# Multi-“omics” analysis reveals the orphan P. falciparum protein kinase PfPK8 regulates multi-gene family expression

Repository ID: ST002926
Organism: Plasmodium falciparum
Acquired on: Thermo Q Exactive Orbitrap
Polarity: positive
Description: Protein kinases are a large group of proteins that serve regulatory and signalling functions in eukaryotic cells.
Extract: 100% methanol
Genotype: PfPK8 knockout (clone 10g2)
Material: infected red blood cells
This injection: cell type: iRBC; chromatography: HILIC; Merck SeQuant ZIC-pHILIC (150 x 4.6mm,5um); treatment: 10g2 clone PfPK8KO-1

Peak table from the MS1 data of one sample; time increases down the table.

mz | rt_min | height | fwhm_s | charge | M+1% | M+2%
383.116 | 14.23 | 4.4e5 | 7 | - | - | -
276.119 | 14.23 | 3.9e5 | 9 | - | - | -
163.060 | 14.23 | 3.0e5 | 14 | - | - | -
300.084 | 14.23 | 2.2e5 | 14 | - | - | -
334.260 | 14.23 | 1.7e5 | 3 | - | - | -
697.689 | 14.23 | 1.6e5 | 5 | - | - | -
119.090 | 14.23 | 1.5e5 | 13 | - | - | -
780.203 | 14.24 | 1.0e6 | 9 | 1 | 32 | -
239.139 | 14.24 | 5.1e5 | 15 | - | - | -
491.157 | 14.24 | 4.8e5 | 16 | - | - | -
219.027 | 14.24 | 3.5e5 | 10 | - | - | -
722.159 | 14.24 | 2.0e5 | 6 | - | - | -
430.193 | 14.26 | 5.8e5 | 12 | 1 | 27 | -
470.144 | 14.26 | 5.3e5 | 10 | - | - | -
184.060 | 14.26 | 4.4e5 | 7 | - | - | -
198.078 | 14.26 | 2.6e5 | 12 | - | - | -
130.966 | 14.26 | 2.5e5 | 11 | - | - | -
85.028 | 14.26 | 2.0e5 | 9 | - | - | -
441.343 | 14.26 | 1.9e5 | 6 | - | - | -
264.100 | 14.26 | 1.8e5 | 5 | - | - | -
148.040 | 14.26 | 1.7e5 | 8 | - | - | -
210.089 | 14.26 | 1.7e5 | 7 | - | - | -
147.065 | 14.26 | 1.5e5 | 12 | - | - | -
190.107 | 14.26 | 1.5e5 | 12 | - | - | -
115.075 | 14.26 | 1.5e5 | 18 | - | - | -
98.984 | 14.26 | 1.2e5 | 13 | - | - | -
203.053 | 14.28 | 1.1e6 | 9 | - | - | -
802.182 | 14.28 | 3.0e5 | 8 | - | - | -
347.249 | 14.28 | 1.6e5 | 8 | - | - | -
393.151 | 14.28 | 1.3e5 | 8 | - | - | -
637.652 | 14.29 | 2.7e5 | 5 | - | - | -
419.315 | 14.29 | 1.7e5 | 10 | - | - | -
389.255 | 14.29 | 1.3e5 | 10 | - | - | -
804.673 | 14.29 | 1.2e5 | 5 | - | - | -
184.090 | 14.31 | 5.2e5 | 23 | - | - | -
526.373 | 14.31 | 2.8e5 | 11 | - | - | -
358.233 | 14.31 | 2.1e5 | 5 | - | - | -
453.411 | 14.31 | 1.8e5 | 13 | - | - | -
265.180 | 14.31 | 1.6e5 | 21 | - | - | -
260.170 | 14.31 | 1.6e5 | 19 | - | - | -
495.102 | 14.32 | 1.1e6 | 10 | 1 | 17 | -
252.108 | 14.32 | 6.6e5 | 11 | - | - | -
518.293 | 14.32 | 5.6e5 | 10 | - | - | -
114.055 | 14.32 | 3.7e5 | 12 | - | - | -
86.060 | 14.32 | 3.7e5 | 12 | - | - | -
300.129 | 14.32 | 3.2e5 | 4 | - | - | -
133.063 | 14.32 | 1.9e5 | 9 | - | - | -
346.047 | 14.34 | 9.0e5 | 19 | - | - | -
258.087 | 14.34 | 4.8e5 | 7 | - | - | -
280.092 | 14.34 | 4.7e5 | 11 | - | - | -
412.797 | 14.34 | 4.4e5 | 19 | - | - | -
299.220 | 14.34 | 3.9e5 | 14 | - | - | -
219.134 | 14.34 | 3.6e5 | 13 | - | - | -
511.076 | 14.34 | 2.3e5 | 5 | - | - | -
343.153 | 14.34 | 2.1e5 | 12 | - | - | -
258.066 | 14.34 | 2.0e5 | 4 | - | - | -
349.766 | 14.34 | 1.7e5 | 13 | - | - | -
269.194 | 14.34 | 1.6e5 | 6 | - | - | -
789.617 | 14.34 | 1.3e5 | 11 | - | - | -
213.160 | 14.36 | 1.6e5 | 23 | - | - | -
100.076 | 14.38 | 1.1e6 | 37 | - | - | -
120.056 | 14.38 | 4.3e5 | 11 | - | - | -
258.146 | 14.38 | 3.9e5 | 9 | - | - | -
279.119 | 14.38 | 3.8e5 | 10 | - | - | -
120.073 | 14.38 | 3.1e5 | 10 | - | - | -
372.269 | 14.38 | 1.4e5 | 12 | - | - | -
258.139 | 14.39 | 8.8e5 | 9 | - | - | -
125.000 | 14.39 | 3.2e5 | 17 | - | - | -
132.052 | 14.39 | 3.1e5 | 12 | - | - | -
277.731 | 14.39 | 1.7e5 | 13 | - | - | -
433.223 | 14.41 | 1.7e5 | 7 | - | - | -
248.149 | 14.41 | 1.4e5 | 13 | - | - | -
205.082 | 14.42 | 1.1e6 | 12 | - | - | -
359.192 | 14.42 | 2.7e5 | 6 | - | - | -
114.091 | 14.42 | 1.7e5 | 10 | - | - | -
148.012 | 14.44 | 5.5e5 | 10 | - | - | -
130.061 | 14.44 | 3.6e5 | 6 | - | - | -
352.135 | 14.44 | 2.7e5 | 10 | - | - | -
317.082 | 14.44 | 2.5e5 | 13 | - | - | -
227.064 | 14.44 | 2.2e5 | 8 | - | - | -
323.164 | 14.44 | 2.2e5 | 9 | - | - | -
245.206 | 14.44 | 2.2e5 | 5 | - | - | -
290.117 | 14.44 | 2.2e5 | 6 | - | - | -
201.087 | 14.44 | 1.9e5 | 12 | - | - | -
400.219 | 14.44 | 1.7e5 | 10 | - | - | -
480.114 | 14.44 | 1.7e5 | 8 | - | - | -
228.099 | 14.44 | 1.6e5 | 11 | - | - | -
432.220 | 14.45 | 6.9e5 | 11 | - | - | -
104.107 | 14.45 | 4.4e5 | 38 | - | - | -
303.138 | 14.45 | 4.1e5 | 19 | - | - | -
285.119 | 14.45 | 2.6e5 | 5 | - | - | -
359.148 | 14.45 | 2.5e5 | 13 | - | - | -
413.790 | 14.47 | 3.6e5 | 19 | - | - | -
131.034 | 14.47 | 3.0e5 | 11 | - | - | -
573.251 | 14.47 | 2.5e5 | 9 | - | - | -
563.267 | 14.47 | 2.0e5 | 9 | - | - | -
339.078 | 14.47 | 1.5e5 | 6 | - | - | -
149.058 | 14.48 | 8.7e5 | 13 | - | - | -
198.089 | 14.48 | 7.7e5 | 13 | - | - | -
219.098 | 14.48 | 3.8e5 | 10 | - | - | -
302.565 | 14.48 | 1.7e5 | 9 | - | - | -
186.016 | 14.50 | 5.9e5 | 15 | - | - | -
403.193 | 14.50 | 3.7e5 | 10 | - | - | -
328.111 | 14.50 | 3.1e5 | 9 | - | - | -
120.076 | 14.50 | 2.4e5 | 9 | - | - | -
146.165 | 14.50 | 2.3e5 | 13 | - | - | -
133.085 | 14.50 | 2.0e5 | 7 | - | - | -
329.244 | 14.50 | 1.8e5 | 14 | - | - | -
115.075 | 14.50 | 1.6e5 | 9 | - | - | -
130.035 | 14.50 | 1.4e5 | 7 | - | - | -
130.039 | 14.51 | 3.5e5 | 13 | - | - | -
763.229 | 14.51 | 1.9e5 | 14 | - | - | -
149.051 | 14.51 | 1.8e5 | 11 | - | - | -
686.346 | 14.51 | 1.6e5 | 10 | - | - | -
213.178 | 14.51 | 1.4e5 | 14 | - | - | -
271.090 | 14.53 | 6.3e5 | 12 | - | - | -
317.097 | 14.53 | 4.1e5 | 8 | - | - | -
223.097 | 14.53 | 3.8e5 | 38 | - | - | -
485.199 | 14.53 | 3.5e5 | 28 | 1 | 35 | -
299.712 | 14.53 | 3.4e5 | 7 | - | - | -
213.026 | 14.53 | 3.3e5 | 8 | - | - | -
130.967 | 14.53 | 3.3e5 | 6 | - | - | -
251.164 | 14.53 | 3.1e5 | 8 | - | - | -
167.034 | 14.53 | 3.0e5 | 4 | - | - | -
447.026 | 14.53 | 2.8e5 | 10 | - | - | -
227.677 | 14.53 | 2.5e5 | 27 | - | - | -
190.107 | 14.53 | 2.3e5 | 8 | - | - | -
235.173 | 14.53 | 2.0e5 | 15 | - | - | -
152.032 | 14.53 | 2.0e5 | 10 | - | - | -
328.126 | 14.53 | 1.9e5 | 4 | - | - | -
318.191 | 14.53 | 1.9e5 | 5 | - | - | -
462.350 | 14.53 | 1.8e5 | 16 | - | - | -
307.151 | 14.53 | 1.8e5 | 7 | - | - | -
163.075 | 14.53 | 1.7e5 | 6 | - | - | -
177.623 | 14.53 | 1.6e5 | 5 | - | - | -
85.028 | 14.53 | 1.4e5 | 8 | - | - | -
88.076 | 14.53 | 1.4e5 | 8 | - | - | -
144.065 | 14.53 | 1.4e5 | 21 | - | - | -
391.182 | 14.53 | 1.3e5 | 8 | - | - | -
334.185 | 14.53 | 1.3e5 | 14 | - | - | -
413.288 | 14.55 | 6.5e5 | 141 | - | - | -
326.182 | 14.55 | 6.3e5 | 10 | - | - | -
235.689 | 14.55 | 4.0e5 | 27 | - | - | -
200.201 | 14.55 | 2.9e5 | 16 | - | - | -
310.113 | 14.55 | 2.9e5 | 10 | - | - | -
287.064 | 14.55 | 2.7e5 | 9 | - | - | -
163.595 | 14.55 | 2.7e5 | 9 | - | - | -
100.112 | 14.55 | 2.6e5 | 19 | - | - | -
788.614 | 14.55 | 2.5e5 | 15 | - | - | -
183.086 | 14.55 | 2.5e5 | 15 | - | - | -
455.117 | 14.55 | 2.3e5 | 7 | - | - | -
224.128 | 14.55 | 2.3e5 | 6 | - | - | -
112.051 | 14.55 | 2.3e5 | 10 | - | - | -
158.154 | 14.55 | 1.7e5 | 18 | - | - | -
427.042 | 14.55 | 1.5e5 | 8 | - | - | -
304.175 | 14.55 | 1.4e5 | 9 | - | - | -
384.150 | 14.55 | 1.3e5 | 11 | - | - | -
372.269 | 14.55 | 1.3e5 | 17 | - | - | -
190.082 | 14.56 | 5.9e5 | 10 | - | - | -
148.110 | 14.56 | 3.1e5 | 6 | - | - | -
133.073 | 14.56 | 2.6e5 | 9 | - | - | -
337.136 | 14.56 | 2.0e5 | 7 | - | - | -
599.402 | 14.56 | 1.8e5 | 10 | - | - | -
276.196 | 14.56 | 1.7e5 | 7 | - | - | -
195.122 | 14.56 | 1.6e5 | 15 | - | - | -
339.753 | 14.56 | 1.2e5 | 11 | - | - | -
340.206 | 14.58 | 2.3e5 | 10 | - | - | -
422.105 | 14.58 | 1.7e5 | 5 | - | - | -
353.108 | 14.58 | 1.5e5 | 6 | - | - | -
248.149 | 14.58 | 1.4e5 | 7 | - | - | -
265.180 | 14.58 | 1.3e5 | 16 | - | - | -
123.080 | 14.58 | 1.3e5 | 6 | - | - | -
459.184 | 14.58 | 1.2e5 | 4 | - | - | -
195.066 | 14.58 | 1.2e5 | 12 | - | - | -
347.192 | 14.59 | 5.3e5 | 12 | 1 | 12 | -
545.293 | 14.59 | 3.3e5 | 9 | 1 | 30 | -
412.303 | 14.59 | 1.7e5 | 16 | - | - | -
212.064 | 14.59 | 1.7e5 | 4 | - | - | -
418.229 | 14.59 | 1.3e5 | 8 | - | - | -
321.166 | 14.59 | 1.2e5 | 11 | - | - | -
308.065 | 14.61 | 9.0e5 | 10 | - | - | -
232.101 | 14.61 | 4.5e5 | 16 | - | - | -
342.133 | 14.61 | 4.5e5 | 9 | - | - | -
330.046 | 14.61 | 2.4e5 | 8 | - | - | -
441.160 | 14.61 | 1.7e5 | 8 | - | - | -
746.568 | 14.61 | 1.4e5 | 34 | - | - | -
136.022 | 14.61 | 1.2e5 | 5 | - | - | -
320.074 | 14.63 | 4.1e5 | 7 | - | - | -
489.115 | 14.63 | 2.2e5 | 11 | - | - | -
336.048 | 14.63 | 1.8e5 | 12 | - | - | -
755.141 | 14.63 | 1.6e5 | 5 | - | - | -
526.873 | 14.63 | 1.5e5 | 10 | - | - | -
418.665 | 14.63 | 1.2e5 | 6 | - | - | -
156.063 | 14.64 | 1.2e6 | 7 | - | - | -
156.094 | 14.64 | 8.9e5 | 4 | - | - | -
156.027 | 14.64 | 8.6e5 | 9 | - | - | -
498.256 | 14.64 | 7.8e5 | 11 | - | - | -
145.049 | 14.64 | 4.5e5 | 6 | - | - | -
271.104 | 14.64 | 4.3e5 | 11 | - | - | -
219.027 | 14.64 | 3.5e5 | 8 | - | - | -
